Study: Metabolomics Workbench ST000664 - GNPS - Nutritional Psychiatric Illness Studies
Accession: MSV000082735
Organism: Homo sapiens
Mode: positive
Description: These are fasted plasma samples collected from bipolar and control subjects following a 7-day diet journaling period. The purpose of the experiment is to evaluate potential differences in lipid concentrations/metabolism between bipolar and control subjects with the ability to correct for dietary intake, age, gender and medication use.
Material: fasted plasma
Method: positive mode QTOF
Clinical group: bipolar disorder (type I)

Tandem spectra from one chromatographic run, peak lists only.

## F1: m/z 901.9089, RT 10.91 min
        Mass    abundance
=========================
    252.2681           10
    577.5082            4
    578.5229            4
    579.5408            2
    580.5247            2
    600.5054            5
    600.6082           10
    601.5201           31
    602.5176           60
    602.6213          100
    603.5342           18
    604.5374           31
    604.6431            5
    627.5353            3
    628.5377            2
    883.7684           12
    884.7750           12
    884.8746           23

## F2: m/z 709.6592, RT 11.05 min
        Mass    abundance
=========================
     58.8883            1
     59.0629           40
     89.0605            1
    133.0894            2
    177.1109            2
    195.0361            4
    243.1587            1
    247.2338            1
    369.3456            2
    594.5011            3
    649.9281            1
    692.4163            1
    700.9406            3
    707.4333            3
    709.6635          100

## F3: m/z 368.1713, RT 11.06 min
        Mass    abundance
=========================
    101.0621           16
    102.0910           38
    159.1115           24
    174.1202           12
    175.1435           12
    194.1028           13
    195.0408           23
    247.9524           18
    305.2428           14
    307.9775          100
    315.2356           12
    333.2055           13
    333.2274           26
    333.2531           21
    333.2810           56
    351.2157           66
    351.2839           26
    351.3056           44

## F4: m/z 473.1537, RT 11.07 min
        Mass    abundance
=========================
    116.9690           15
    134.9762            3
    195.0364           77
    237.0827          100
    279.0918           13
    473.1590           19

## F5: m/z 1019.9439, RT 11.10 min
        Mass    abundance
=========================
    135.1207            1
    161.1331            1
    257.2278            1
    369.3511           42
    370.3519            1
    651.5927            1
    731.6647            1
    737.6785            2
    737.6996            2
    825.6845            1
    885.7865            6
    885.8219            1
    912.7803            1
    912.8087            4
    913.7914            1
    937.8168           38
    959.7637            1
   1019.9493          100

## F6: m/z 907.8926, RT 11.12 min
        Mass    abundance
=========================
    577.5189            5
    578.5206            9
    580.5370            2
    605.5503           57
    606.5539          100
    607.5659           35
    608.5696           65
    633.5789            7
    634.5851           15
    904.9371            3

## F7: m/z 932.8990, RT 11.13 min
        Mass    abundance
=========================
    575.5031           13
    577.5179           18
    603.5344           43
    605.5499           36
    607.5663            5
    631.5652           53
    633.5810          100
    635.5948           19
    659.5969           35
    661.6146            5
    915.8350            5

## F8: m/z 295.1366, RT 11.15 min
        Mass    abundance
=========================
    116.9686           54
    134.9785            6
    195.0370           96
    196.0418            3
    237.0839          100
    295.1343            4

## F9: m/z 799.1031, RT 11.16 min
        Mass    abundance
=========================
    217.0185           60
    393.0360            3
    411.0473          100
    587.0550            3
    605.0739           35
    799.1057           21

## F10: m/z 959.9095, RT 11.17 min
        Mass    abundance
=========================
    575.4994           19
    576.5059           31
    578.5249            7
    601.5214           24
    602.5221           41
    603.5331           20
    604.5388           34
    606.5583            7
    657.5791           11
    658.5834           16
    659.5979           51
    660.5984          100
    661.6145           39
    662.6157           81
    685.6129           17
    686.6145           46
    688.6306           14
    942.8608           22

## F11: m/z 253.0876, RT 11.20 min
        Mass    abundance
=========================
     59.0633           43
     88.9383            3
    114.9533            3
    116.9686           74
    134.9794            6
    152.9894            3
    193.0031            3
    195.0365          100
    253.0907           12

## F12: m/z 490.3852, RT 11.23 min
        Mass    abundance
=========================
     55.0589            7
     59.0642            5
     83.0843           16
    100.1116          100
    116.9704            9
    195.0276           25
    195.0442            8
    207.0984            9
    237.0850           58
    238.0878           55
    369.3441           11
    370.3438           42
    385.9484           16
    427.0363           12
    430.0295           16
    455.3563           32
    473.2445           13
    473.3412            9

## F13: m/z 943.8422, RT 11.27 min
        Mass    abundance
=========================
     59.0629           10
    576.4946            7
    577.5129            7
    578.5330            7
    604.5302            9
    621.6186            9
    622.5679            4
    643.6053           53
    644.6027          100
    645.6136           20
    646.6187           51
    670.6072           25
    671.6408            8
    672.5641            4
    672.5904            6
    672.6198            8
    672.6495           18
    926.8569           51

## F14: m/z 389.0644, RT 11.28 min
        Mass    abundance
=========================
    116.9684           30
    134.9788            5
    152.9884            2
    195.0364          100
    371.0555           21
    389.0651            7

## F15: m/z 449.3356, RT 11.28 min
        Mass    abundance
=========================
     59.0624          100
    116.9632            3
    116.9739            6
    195.0399           49
    196.0409           12
    197.0424            8
    239.0058            4
    253.0828            7
    253.0942            7
    255.0906            5
    255.2901            7
    284.9673            7
    293.0140            2
    328.9934            3
    344.9695            3
    373.0475            8
    387.0895           11
    391.0668            6

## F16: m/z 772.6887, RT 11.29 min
        Mass    abundance
=========================
     55.0574            2
    100.1130           29
    147.1194            7
    161.1282            4
    184.0737           29
    195.0354            2
    219.2025            4
    298.3493            7
    369.3503           76
    369.3928            5
    550.5971            4
    550.6246           19
    550.6473            7
    737.5941            2
    755.6219            7
    772.6998          100

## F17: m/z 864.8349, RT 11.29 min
        Mass    abundance
=========================
    551.4923            2
    563.5107            3
    563.5395           12
    565.5009            4
    565.5525           44
    577.5143           20
    579.5274            3
    591.5663           89
    593.5940           10
    605.5527            3
    619.5965            3
    619.6196            2
    782.5453            2
    806.5724            2
    847.8049           14
    864.8232          100

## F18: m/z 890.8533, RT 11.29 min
        Mass    abundance
=========================
    575.5034           15
    577.5225            7
    589.5583           17
    591.5670           98
    593.5834           66
    603.5282            9
    603.5612            5
    605.5548            4
    617.5834          100
    619.5619            2
    619.6024           19
    645.6138           13
    808.5661            3
    873.8077            3
    873.8377           12

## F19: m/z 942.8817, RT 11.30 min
        Mass    abundance
=========================
    369.3590            2
    573.4843            1
    575.5038            5
    577.5140            2
    601.5172            7
    643.5995           48
    645.6167           42
    669.6208           21
    671.6331           10
    907.8353            1
    925.8611           23
    942.8732          100

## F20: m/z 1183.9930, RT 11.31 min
        Mass    abundance
=========================
    369.3529            1
    427.3635            1
    429.3726           59
    430.3770            6
    445.3676           27
    503.4203            3
   1125.9373            1
   1166.9260            1
   1183.9973          100

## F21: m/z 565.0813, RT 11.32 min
        Mass    abundance
=========================
    116.9680            2
    195.0343           25
    268.9508            3
    310.9969            5
    329.0071           12
    353.0428            3
    371.0537          100
    565.0777            8

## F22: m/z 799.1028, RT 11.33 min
        Mass    abundance
=========================
    217.0171           64
    393.0375            4
    411.0462          100
    587.0612            3
    605.0696           34
    799.1046           16

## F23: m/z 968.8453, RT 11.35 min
        Mass    abundance
=========================
    369.3426            3
    575.5031            3
    599.5018            9
    601.5145            6
    601.5482            4
    603.5315            3
    623.5818            3
    645.6050            2
    669.6147           47
    671.6320          100
    695.6177            3
    695.6505            3
    697.6022            2
    883.7666            2
    951.8739           38

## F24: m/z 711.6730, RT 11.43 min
        Mass    abundance
=========================
     59.0627           30
     95.0875            2
    195.0330            4
    337.2738            3
    369.3633            5
    412.3553            6
    423.3044            7
    455.0164            7
    578.5119            8
    636.4649            8
    649.9372            8
    651.3160            4
    676.6331            8
    694.5851           15
    711.6714          100

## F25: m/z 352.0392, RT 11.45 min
        Mass    abundance
=========================
     59.0640           14
    100.1123            4
    146.8714           23
    148.8899           29
    195.0367           14
    231.9116            4
    232.9223            4
    232.9820          100
    233.0085            7
    250.9895            9
    254.8259            6
    265.1213            5
    291.9505            8
    292.0259           10
    293.0029           79
    311.0194           12
    335.2816            9
    352.0366            4

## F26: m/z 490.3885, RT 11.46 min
        Mass    abundance
=========================
     83.0874           16
    100.1128          100
    116.9682           19
    195.0353           73
    195.0554           13
    196.0381           40
    237.0855           93
    238.0800           32
    238.0925           57
    296.1431           53
    345.0104           10
    390.1828           11
    395.2394           11
    432.1150           26
    432.1450           11
    432.3587           11
    455.3313           25
    455.3583           12

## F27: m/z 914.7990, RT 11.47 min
        Mass    abundance
=========================
     59.0634            1
    165.0913           11
    205.1286            1
    429.3780            6
    484.8839            1
    486.4311           15
    603.5254            1
    615.5322            1
    617.5360            1
    856.5996            1
    897.8876            2
    911.8676            1
    914.7980          100

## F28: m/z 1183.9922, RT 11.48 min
        Mass    abundance
=========================
    429.3701           78
    430.3781            2
    445.3669           20
    503.4170            2
   1183.9879          100

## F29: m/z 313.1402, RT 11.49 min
        Mass    abundance
=========================
     59.0651            4
     91.0547           81
    105.0281            7
    149.0238          100
    187.0322            4
    205.0839           25
    205.0971            8
    239.0732           12
    255.0904            6
    256.0978           10
    256.1188            4
    267.0974            6
    269.0406           15
    284.0949            5
    295.0823            7
    296.1567            5
    296.1928            6
    313.1426           34

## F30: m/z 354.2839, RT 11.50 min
        Mass    abundance
=========================
     59.0515           11
     59.0610            3
     87.0454            4
    100.1104            5
    103.0749           43
    129.9867            3
    148.8885            4
    163.1385            4
    175.1327           29
    186.9869            5
    195.0316            3
    232.9811            9
    233.9794            4
    294.0030            9
    294.0595            3
    294.1588            3
    319.2583            6
    354.2837          100

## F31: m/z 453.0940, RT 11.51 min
        Mass    abundance
=========================
    217.0181           29
    259.0636          100
    453.0948           25

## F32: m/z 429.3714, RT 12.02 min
        Mass    abundance
=========================
    116.9684            2
    149.0961            2
    163.1120            4
    165.0911           19
    175.1108            1
    177.0911            2
    191.1080            2
    195.0350            6
    205.1220            3
    219.1376            2
    233.1543            1
    235.0682            1
    329.0078            2
    371.0545           12
    383.3304            7
    401.3436            2
    411.3602            1
    429.3697          100

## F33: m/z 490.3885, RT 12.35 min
        Mass    abundance
=========================
     55.0580            2
     59.0627            2
     83.0869            5
    100.1130           58
    116.9684            5
    195.0371           31
    196.0413           19
    237.0837           54
    238.0866           54
    254.0945            2
    295.1458            2
    296.1392           12
    342.0220            2
    429.9889            8
    432.1148           14
    455.3264           15
    473.2780            5
    490.3894          100

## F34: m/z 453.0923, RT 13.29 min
        Mass    abundance
=========================
    217.0177           32
    259.0648          100
    453.0935           31

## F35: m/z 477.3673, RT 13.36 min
        Mass    abundance
=========================
     59.0627           37
    116.9692            6
    195.0351           30
    201.0462            6
    217.0191           19
    223.0256           13
    238.9956            6
    283.1205            5
    356.9402           10
    356.9988           13
    372.9369           11
    372.9812           11
    417.0352            9
    417.0558           41
    417.1511           12
    442.3155            6
    460.2889           11
    477.3678          100

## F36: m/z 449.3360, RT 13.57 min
        Mass    abundance
=========================
     59.0629          100
    116.9687            7
    195.0368           33
    196.0410            7
    197.0411            8
    239.0000           14
    254.9917            9
    255.1015           14
    263.0172            7
    268.9645            7
    293.0015            6
    318.9954            7
    363.9452            8
    387.0880            7
    388.9344            9
    388.9913            9
    389.0395            7
    405.0278            7

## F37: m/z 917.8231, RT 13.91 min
        Mass    abundance
=========================
     59.0630            5
    613.8969            1
    723.4860            2
    773.5082            1
    822.4630            1
    822.4934            1
    832.5406            1
    832.5775            5
    835.6321            2
    835.6638            1
    852.5344            1
    864.5921            1
    917.8242          100

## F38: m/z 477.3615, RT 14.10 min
        Mass    abundance
=========================
     59.0629           77
    195.0359           65
    217.0164           43
    223.0245           22
    232.9775           16
    259.0645           26
    263.0188           16
    263.0995           15
    269.0318           16
    283.2215           36
    314.9839           36
    347.9958           20
    372.9473           26
    416.9364           16
    416.9739           30
    416.9930           17
    417.0551          100
    460.2843           39

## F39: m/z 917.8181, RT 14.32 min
        Mass    abundance
=========================
     59.0626            5
    723.5041            1
    822.4874            1
    832.5709            2
    832.5929            2
    835.6760            3
    840.4809            1
    852.5172            1
    857.8215            1
    917.8256          100

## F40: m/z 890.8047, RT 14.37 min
        Mass    abundance
=========================
     59.0631            4
    577.5229            1
    591.5230            1
    591.5406            6
    603.5273            2
    617.5160            2
    726.9348            1
    805.5333            1
    805.5604            3
    808.5808           11
    830.4120            1
    832.5750            5
    873.7611            1
    890.7977          100

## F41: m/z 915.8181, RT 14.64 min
        Mass    abundance
=========================
     59.0622            5
    195.0372            1
    253.0957            2
    721.4376            2
    721.4716            5
    721.5006            4
    721.5365            1
    774.5716            2
    811.8464            1
    832.5609            1
    833.5820            3
    833.6245            2
    837.7325            1
    837.8060            1
    855.4720            2
    857.6116            4
    897.9127            1
    915.8103          100

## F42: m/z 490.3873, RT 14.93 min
        Mass    abundance
=========================
     59.0622            4
     83.0879            6
    100.1123           62
    116.9684           12
    134.9817            3
    195.0359           52
    196.0379           21
    237.0840           73
    238.0849           62
    254.0945            4
    295.1327            4
    296.1380           15
    325.9833            3
    342.0145            9
    432.1169            7
    455.3370            9
    473.2975            3
    490.3912          100

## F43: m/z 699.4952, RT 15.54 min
        Mass    abundance
=========================
    120.9631            1
    327.2792            1
    369.3569            1
    429.2474            1
    447.2555            1
    579.5322           21
    595.1884            1
    601.5128           25
    639.1874            1
    697.2371            1
    699.4913          100

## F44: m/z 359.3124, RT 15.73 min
        Mass    abundance
=========================
    196.9447            8
    217.0170           48
    227.0553           13
    238.9993           70
    239.0978            7
    240.9865           11
    256.9639           20
    257.9709           20
    296.9578            7
    298.9529           26
    299.0135           57
    299.0808           10
    314.9465            7
    317.0121           10
    341.3069           20
    342.0976          100
    342.2947            8
    359.3077           16

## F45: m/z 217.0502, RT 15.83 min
        Mass    abundance
=========================
     54.9878            5
     71.9542            4
     97.9925            4
     98.9760          100
    130.9093            4
    157.0196           10
    158.0127           98
    176.0233            5

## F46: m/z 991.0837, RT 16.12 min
        Mass    abundance
=========================
    427.0162            5
    603.0296          100
    621.0427            2
    797.0608           93
    825.0308            2
    870.8428            2
    908.7750            3
    930.8964            4
    931.2740            2
    972.9515            2
    973.0732           18
    973.1015            7

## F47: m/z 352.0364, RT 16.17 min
        Mass    abundance
=========================
     59.0636            2
    146.8727           22
    148.8891           28
    190.9372            2
    195.0361            4
    232.9208            5
    232.9826          100
    250.9937           19
    291.9610            3
    292.0204            6
    293.0038           68
    311.0137           12
    335.2202            2
    335.2818            4
    352.0410           17

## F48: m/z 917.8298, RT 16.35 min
        Mass    abundance
=========================
     59.0623            5
    681.5659            1
    723.4805            1
    822.4648            1
    832.5658            2
    832.5975            2
    835.6731            2
    840.5060            1
    852.5228            1
    917.8268          100

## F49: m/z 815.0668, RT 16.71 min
        Mass    abundance
=========================
    184.0730            5
    324.9066            5
    427.0126           58
    445.0184            8
    500.9134            3
    603.0278          100
    621.0397           86
    650.8232            2
    754.9227            3
    797.0568           66
    815.0646           52

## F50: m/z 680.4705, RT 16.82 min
        Mass    abundance
=========================
    439.2077            6
    495.2648           26
    551.3273           25
    607.3882           35
    663.4522          100
    680.4789           15

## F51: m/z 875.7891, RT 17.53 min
        Mass    abundance
=========================
     59.0628            1
    575.5004            7
    576.5048           14
    577.5141            6
    578.5209           12
    601.5207            6
    602.5195           15
    603.5176            1
    603.5526            1
    604.5309            4
    815.9337            1
    858.7742            4
    875.7847          100

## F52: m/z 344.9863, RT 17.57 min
        Mass    abundance
=========================
     59.0625            5
    104.9924           24
    138.9686            4
    165.0031            4
    180.9800           11
    181.0154           46
    199.0262           10
    225.0049           10
    225.0443            3
    241.0328            3
    241.0710            7
    262.9810          100
    263.0140            4
    263.0456            3
    285.0253            3
    285.0591            6
    328.0830           38
    344.9843           93

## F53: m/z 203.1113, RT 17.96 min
        Mass    abundance
=========================
     82.9986          100
     95.0605            4
     96.0678            4
    101.0087          100
    111.0043           11
    119.0190            6
    125.0253            3
    125.0715            8
    143.0197           27
    143.0549           72
    155.0799            8
    161.0329            3
    161.0659           11
    167.0804           10
    173.1032            4
    185.0901           11
    186.1177            2
    203.1082           23

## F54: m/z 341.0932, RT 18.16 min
        Mass    abundance
=========================
     98.9757            9
    152.0630            5
    158.9019            5
    158.9942           11
    214.9542           21
    218.9594           10
    219.0212            5
    220.9435           16
    228.0869            6
    229.0392            4
    232.9679            4
    238.9556            4
    247.0515            8
    260.9607            5
    265.0591            4
    281.0120            3
    296.9579           18
    341.0945          100

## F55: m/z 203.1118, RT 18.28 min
        Mass    abundance
=========================
     82.9986          100
     83.9965            4
    101.0088           88
    101.9779            5
    102.9691            7
    111.0038           11
    119.0154           11
    125.0716            9
    142.0303            4
    143.0199           26
    143.0538           74
    155.0820            6
    161.0288            6
    161.0631           16
    162.0057            6
    167.0806            5
    185.1263            3
    203.1102           13

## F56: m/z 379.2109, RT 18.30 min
        Mass    abundance
=========================
     98.9752            3
    154.9321           10
    172.9427            8
    196.9431           11
    198.9615            3
    214.9531          100
    216.9479            4
    232.9654            9
    256.9642           24
    256.9991           12
    257.9692            6
    258.9597           39
    260.9576            2
    274.9708            3
    275.0083            8
    276.9739            2
    318.9648            3
    319.0026            7

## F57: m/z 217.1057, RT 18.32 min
        Mass    abundance
=========================
     54.9875            5
     71.9511            3
     97.9910            3
     98.9762          100
    111.0432            2
    114.9179            5
    116.9897            2
    118.0827            3
    155.0747            3
    157.0169           27
    158.0130           38
    158.0381            4
    173.0793            7
    174.9363            5
    175.9932            2
    176.0249            4

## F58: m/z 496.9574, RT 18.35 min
        Mass    abundance
=========================
    174.9405           11
    256.9628           85
    272.9117           16
    274.9774           15
    314.8956           12
    332.9268          100
    332.9740           10
    338.9578           14
    338.9730           19
    374.9551           18
    374.9758           10
    375.0014           15
    376.9104           10
    376.9330           34
    376.9765           12
    377.0670           18
    414.9455           24
    496.9595           36

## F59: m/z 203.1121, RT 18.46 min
        Mass    abundance
=========================
     82.9987           96
     84.0034            3
     98.9761            3
    100.9800            6
    101.0088          100
    101.9735            6
    102.9735            4
    109.0767            4
    111.0031           12
    119.0178           12
    125.0677            5
    143.0189           26
    143.0542           61
    161.0679           19
    161.0965            4
    167.0862           11
    185.0852            5
    203.1105           28

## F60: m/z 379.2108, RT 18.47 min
        Mass    abundance
=========================
     98.9759            3
    149.0224            2
    154.9332           11
    172.9427            8
    196.9418           12
    198.9580            2
    214.9537          100
    216.9525            3
    232.9639            7
    256.9657           23
    257.0008           11
    257.9656            5
    258.9637           38
    274.9789            2
    275.0110            7
    276.9695            5
    296.9528            3
    318.9983           12

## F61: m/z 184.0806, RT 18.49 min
        Mass    abundance
=========================
     82.9984          100
     83.0869            3
     98.9821            3
    101.0085           56
    101.9716            5
    111.0051           12
    119.0204            4
    124.0245           54
    124.0935            2
    141.1012            3
    142.0353            7
    143.0195           10
    143.0331            3
    143.0551           37
    161.0698            8
    166.1335           11
    184.0829           11

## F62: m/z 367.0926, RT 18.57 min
        Mass    abundance
=========================
     59.0626           68
    175.0159            3
    246.9746            3
    256.9677            7
    263.0171            9
    280.0980            8
    306.9413            5
    307.0246            3
    309.0425          100
    340.0848            9
    367.0938           79

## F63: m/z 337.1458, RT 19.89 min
        Mass    abundance
=========================
     59.0625           24
     98.9754            6
    173.0554            3
    174.9207            4
    195.0343            4
    201.0439           18
    201.0573            2
    214.9498            8
    214.9588            2
    216.9505           58
    234.9629            4
    256.9665           12
    277.0105            3
    277.0269            9
    279.0933          100
    337.1471           33
